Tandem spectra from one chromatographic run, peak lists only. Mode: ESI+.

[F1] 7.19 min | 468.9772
169.013 : 7
174.067 : 13
175.075 : 6
176.078 : 1
186.015 : 2
300.971 : 1
324.062 : 1
326.950 : 1
342.072 : 1
468.977 : 100

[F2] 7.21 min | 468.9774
169.013 : 5
174.067 : 11
175.075 : 5
176.078 : 1
186.016 : 2
300.972 : 1
324.062 : 1
326.951 : 1
342.073 : 1
468.977 : 100

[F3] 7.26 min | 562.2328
122.096 : 42
136.112 : 4
164.107 : 5
196.132 : 100
562.226 : 33

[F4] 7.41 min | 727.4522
50.002 : 2
66.928 : 2
67.955 : 2
76.058 : 2
141.031 : 2
142.094 : 2
142.924 : 2
226.048 : 2
709.441 : 11
727.451 : 100

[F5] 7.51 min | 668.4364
60.994 : 4
62.995 : 4
66.964 : 4
76.029 : 4
82.956 : 5
97.995 : 5
155.106 : 13
161.095 : 5
246.181 : 4
272.841 : 5
279.159 : 9
298.201 : 11
379.685 : 5
394.301 : 5
446.262 : 7
480.274 : 5
530.315 : 5
559.875 : 6
597.954 : 5
632.420 : 5
650.429 : 15
668.438 : 100

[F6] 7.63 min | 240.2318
183.174 : 1
240.231 : 100

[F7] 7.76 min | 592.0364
96.080 : 4
258.125 : 23
260.122 : 5
354.137 : 7
372.148 : 100
374.145 : 39
411.979 : 4
429.990 : 5
454.072 : 6
574.025 : 7
592.035 : 57

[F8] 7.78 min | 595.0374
96.080 : 8
258.125 : 18
259.129 : 5
260.122 : 19
356.135 : 6
372.148 : 24
373.151 : 16
374.145 : 100
375.148 : 31
376.143 : 36
377.146 : 6
456.069 : 7
578.020 : 8
595.036 : 13

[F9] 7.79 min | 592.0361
240.115 : 5
258.125 : 23
260.121 : 5
354.137 : 7
372.148 : 100
374.145 : 38
411.980 : 4
454.071 : 7
574.025 : 8
592.035 : 59

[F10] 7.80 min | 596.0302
96.080 : 7
110.096 : 4
258.124 : 17
259.128 : 8
260.121 : 18
261.126 : 4
356.134 : 8
372.148 : 24
373.151 : 28
374.145 : 100
375.148 : 47
376.142 : 36
377.144 : 6
431.987 : 4
456.069 : 7
577.026 : 5
578.018 : 7
596.029 : 56

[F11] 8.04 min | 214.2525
213.069 : 94
213.095 : 1
213.106 : 1
214.075 : 72
214.123 : 2
214.158 : 1
214.252 : 100

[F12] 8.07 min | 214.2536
213.069 : 66
213.128 : 1
214.075 : 53
214.126 : 2
214.157 : 2
214.215 : 1
214.227 : 2
214.252 : 100

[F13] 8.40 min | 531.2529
59.024 : 23
59.028 : 24
59.032 : 15
87.872 : 14
112.113 : 14
119.085 : 37
139.015 : 100
150.925 : 18
151.810 : 14
155.070 : 14
170.958 : 17
171.115 : 18
195.872 : 15
203.100 : 18
207.198 : 17
210.121 : 14
213.052 : 27
301.377 : 14
331.161 : 15
331.227 : 45
394.151 : 16
528.003 : 29

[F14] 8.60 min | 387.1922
163.075 : 5
175.015 : 15
231.078 : 8
275.067 : 11
327.159 : 8
327.196 : 4
331.129 : 100
355.157 : 5
355.184 : 5
369.206 : 7

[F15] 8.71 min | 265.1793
95.049 : 8
123.080 : 5
127.075 : 5
133.101 : 4
135.080 : 6
149.095 : 5
173.132 : 9
177.090 : 8
187.148 : 6
191.106 : 5
191.142 : 7
205.086 : 4
205.122 : 7
205.158 : 21
215.142 : 14
219.174 : 8
223.113 : 4
233.120 : 12
233.153 : 94
237.127 : 7
247.168 : 17
265.177 : 100

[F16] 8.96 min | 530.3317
95.085 : 5
107.085 : 5
132.065 : 5
133.100 : 4
149.095 : 4
151.111 : 5
184.072 : 8
270.205 : 24
271.209 : 5
432.345 : 100
450.320 : 5
530.326 : 18

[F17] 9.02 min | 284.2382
264.057 : 1
268.051 : 1
269.131 : 1
284.236 : 100

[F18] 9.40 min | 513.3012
109.101 : 4
139.015 : 22
184.073 : 10
213.052 : 8
313.273 : 100
433.270 : 6
513.308 : 33

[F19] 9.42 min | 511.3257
81.069 : 68
95.085 : 75
107.085 : 86
109.064 : 70
109.100 : 100
121.100 : 70
123.116 : 69
131.084 : 69
133.100 : 95
135.079 : 65
137.095 : 63
145.100 : 79
149.095 : 78
151.074 : 87
151.111 : 71
161.095 : 74
163.110 : 87
175.110 : 67
191.105 : 81
215.106 : 66
229.120 : 71
504.000 : 66

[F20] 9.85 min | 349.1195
245.080 : 5
259.096 : 7
274.119 : 100
275.122 : 16
349.119 : 90

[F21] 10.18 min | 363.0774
212.972 : 1
281.153 : 1
363.076 : 100

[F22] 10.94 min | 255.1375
254.011 : 1
255.022 : 46
255.083 : 6
255.115 : 12
255.137 : 100
255.171 : 5
255.208 : 2

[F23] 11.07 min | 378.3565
60.985 : 25
78.959 : 24
84.890 : 25
89.059 : 30
103.887 : 32
108.007 : 28
114.854 : 28
132.846 : 27
149.996 : 33
150.838 : 31
174.784 : 25
247.169 : 40
248.171 : 45
261.144 : 27
290.220 : 100

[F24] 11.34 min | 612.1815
91.057 : 44
114.073 : 13
167.055 : 39
239.094 : 70
240.095 : 20
241.091 : 31
285.008 : 20
287.011 : 14
288.987 : 10
299.060 : 44
300.061 : 18
301.058 : 36
303.018 : 13
305.020 : 10
355.068 : 63
356.069 : 42
357.066 : 100
373.078 : 17
374.080 : 11
375.077 : 29
417.033 : 11
420.991 : 20

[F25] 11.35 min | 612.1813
91.057 : 38
114.072 : 13
167.054 : 27
239.094 : 62
240.095 : 17
241.091 : 30
268.980 : 8
285.008 : 16
299.060 : 38
300.060 : 20
301.058 : 37
303.018 : 14
305.019 : 9
346.976 : 8
355.068 : 63
356.068 : 41
357.066 : 100
373.078 : 17
374.079 : 10
375.077 : 23
417.036 : 10
420.989 : 18

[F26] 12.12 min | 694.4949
439.202 : 8
495.264 : 88
551.326 : 100
607.388 : 37
663.451 : 4

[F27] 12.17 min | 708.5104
59.915 : 5
100.036 : 7
114.004 : 6
118.137 : 6
130.055 : 6
152.040 : 7
183.107 : 7
227.886 : 6
237.115 : 7
274.780 : 6
300.122 : 7
334.095 : 8
338.677 : 6
379.048 : 7
456.881 : 6
485.366 : 7
495.263 : 94
551.327 : 100
607.390 : 38
699.289 : 6

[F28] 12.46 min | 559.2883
439.338 : 2
479.328 : 1
559.286 : 100

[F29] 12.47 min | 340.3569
62.061 : 1
70.089 : 1
86.033 : 1
97.033 : 1
125.889 : 2
158.886 : 2
207.841 : 1
327.072 : 2
340.357 : 100

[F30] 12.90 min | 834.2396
91.057 : 30
149.045 : 12
167.055 : 69
225.042 : 26
239.094 : 93
240.095 : 31
241.091 : 24
299.061 : 100
300.060 : 40
301.058 : 46
303.020 : 14
344.973 : 15
355.068 : 86
356.068 : 43
357.067 : 54
359.027 : 44
360.029 : 23
361.025 : 31
373.079 : 26
375.077 : 14
415.037 : 12
418.997 : 12

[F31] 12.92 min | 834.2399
91.057 : 24
114.073 : 11
149.044 : 11
167.055 : 52
168.056 : 9
225.042 : 24
239.094 : 81
240.095 : 23
241.091 : 23
285.007 : 14
299.061 : 100
300.061 : 36
301.058 : 37
355.069 : 65
356.070 : 38
357.067 : 49
359.027 : 39
360.027 : 20
361.025 : 23
373.080 : 15
375.077 : 12
417.037 : 10

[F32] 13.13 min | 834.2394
91.057 : 27
149.044 : 15
167.055 : 65
225.042 : 29
239.094 : 98
240.094 : 25
241.091 : 23
285.008 : 17
299.060 : 100
300.061 : 38
301.058 : 44
303.018 : 14
344.975 : 12
355.068 : 79
356.069 : 43
357.067 : 54
359.027 : 46
360.028 : 19
361.025 : 33
373.079 : 24
374.079 : 12
375.077 : 15

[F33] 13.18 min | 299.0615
50.008 : 5
158.990 : 5
173.046 : 5
175.935 : 5
185.046 : 5
194.000 : 5
223.164 : 5
231.051 : 5
282.278 : 100
288.923 : 5

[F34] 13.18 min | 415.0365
91.057 : 52
114.073 : 23
119.085 : 27
229.233 : 4
230.909 : 4
235.120 : 4
272.135 : 5
326.965 : 7
344.975 : 100
350.949 : 8
362.987 : 14
367.993 : 9
415.032 : 20

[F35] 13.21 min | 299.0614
118.858 : 4
127.130 : 5
130.907 : 5
131.866 : 5
135.045 : 5
135.092 : 6
162.997 : 5
172.981 : 5
183.945 : 4
239.926 : 5
282.278 : 100
293.912 : 5

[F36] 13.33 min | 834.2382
91.057 : 32
167.055 : 70
225.041 : 27
239.094 : 98
240.094 : 25
241.092 : 23
285.010 : 15
299.061 : 100
300.061 : 31
301.059 : 44
303.021 : 20
344.977 : 17
355.070 : 76
356.069 : 33
357.067 : 60
359.027 : 51
360.028 : 30
361.025 : 25
373.081 : 23
374.082 : 17
375.079 : 15
417.036 : 16

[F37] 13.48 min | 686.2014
91.057 : 44
114.073 : 15
167.055 : 38
223.063 : 8
225.042 : 25
226.042 : 8
227.041 : 9
239.094 : 49
240.095 : 15
241.091 : 17
299.060 : 23
300.061 : 10
301.057 : 14
355.068 : 23
356.069 : 13
357.067 : 29
359.027 : 88
360.027 : 50
361.025 : 100
375.076 : 9
420.993 : 9
431.084 : 13

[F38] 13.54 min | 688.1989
91.057 : 31
114.073 : 11
167.055 : 29
169.052 : 11
225.043 : 13
227.040 : 14
239.094 : 23
240.095 : 15
241.092 : 28
287.008 : 9
299.061 : 9
301.059 : 16
356.071 : 8
357.068 : 31
358.068 : 11
359.028 : 25
359.067 : 13
360.027 : 36
361.025 : 100
362.024 : 38
363.023 : 38
431.088 : 9

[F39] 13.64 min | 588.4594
88.083 : 1
103.048 : 1
109.151 : 1
113.036 : 1
115.134 : 1
121.855 : 1
160.974 : 1
196.094 : 1
228.126 : 1
270.314 : 7
295.212 : 1
348.250 : 22
520.268 : 3
544.455 : 1
588.461 : 100

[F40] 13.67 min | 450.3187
358.307 : 19
360.322 : 100
404.314 : 9
450.317 : 96

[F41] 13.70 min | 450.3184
50.035 : 6
358.307 : 21
360.322 : 100
404.316 : 7
450.318 : 100

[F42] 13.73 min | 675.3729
75.041 : 6
85.016 : 2
90.044 : 3
129.045 : 3
188.108 : 3
220.173 : 3
329.947 : 3
352.859 : 3
381.991 : 3
413.912 : 3
675.371 : 100

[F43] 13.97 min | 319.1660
236.878 : 2
244.859 : 4
254.843 : 6
254.888 : 6
272.854 : 42
286.822 : 2
287.830 : 4
295.870 : 12
298.823 : 8
301.810 : 5
302.818 : 11
308.807 : 10
310.848 : 3
314.817 : 10
316.834 : 3
319.165 : 100

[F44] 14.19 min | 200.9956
108.958 : 12
131.974 : 41
133.990 : 13
136.953 : 27
145.064 : 6
145.102 : 13
147.969 : 10
149.984 : 62
159.080 : 12
159.117 : 9
159.968 : 37
173.001 : 34
173.060 : 16
173.096 : 33
173.133 : 9
177.069 : 51
177.957 : 17
177.979 : 100
183.081 : 9
195.081 : 13
195.967 : 11
200.995 : 36

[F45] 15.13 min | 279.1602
109.065 : 37
145.102 : 40
147.080 : 35
149.023 : 52
159.080 : 37
167.034 : 37
173.096 : 38
191.107 : 53
204.044 : 38
205.086 : 64
205.123 : 38
215.107 : 43
219.064 : 43
219.102 : 60
219.138 : 47
233.081 : 61
233.117 : 61
243.103 : 35
247.098 : 36
261.114 : 50
261.150 : 64
279.161 : 100

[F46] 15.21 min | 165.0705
109.064 : 1
119.048 : 1
119.085 : 1
123.043 : 1
123.080 : 1
137.059 : 2
137.095 : 2
147.044 : 1
147.080 : 2
165.069 : 100

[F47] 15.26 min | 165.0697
109.065 : 1
109.101 : 1
119.048 : 1
119.085 : 1
123.044 : 1
123.079 : 1
137.059 : 2
137.095 : 2
141.065 : 1
147.043 : 1
147.080 : 2
165.069 : 100

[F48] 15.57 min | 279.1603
149.022 : 48
159.080 : 50
163.075 : 35
167.032 : 45
173.094 : 38
173.131 : 29
177.090 : 38
191.068 : 43
191.105 : 43
201.089 : 46
204.042 : 42
205.085 : 64
205.121 : 38
215.106 : 50
219.063 : 56
219.100 : 58
233.080 : 64
233.114 : 97
243.100 : 28
261.108 : 85
261.147 : 42
279.160 : 100

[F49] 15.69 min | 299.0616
54.039 : 33
56.928 : 31
86.999 : 29
159.049 : 47
163.110 : 32
187.199 : 33
199.075 : 35
217.082 : 29
225.090 : 54
235.095 : 32
239.069 : 39
239.142 : 34
253.085 : 66
253.122 : 97
253.159 : 66
257.081 : 50
271.095 : 70
271.133 : 100
281.044 : 31
281.115 : 82

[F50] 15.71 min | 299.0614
52.010 : 39
67.901 : 44
98.934 : 33
189.091 : 39
211.075 : 57
225.090 : 56
225.127 : 68
227.031 : 36
229.122 : 40
231.099 : 35
239.107 : 65
248.754 : 41
252.116 : 34
253.084 : 44
253.123 : 70
253.159 : 86
257.116 : 62
271.098 : 60
271.133 : 52
271.167 : 70
281.118 : 99
281.153 : 100

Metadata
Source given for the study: environmental samples
Mass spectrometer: LTQ Orbitrap Elite
Sample: method: positive mode DDA LC-MS/MS, LTQ Orbitrap Elite; extract: PPL solid-phase extraction; material: seawater dissolved organic matter; setting: coastal pier, diel sampling
Study: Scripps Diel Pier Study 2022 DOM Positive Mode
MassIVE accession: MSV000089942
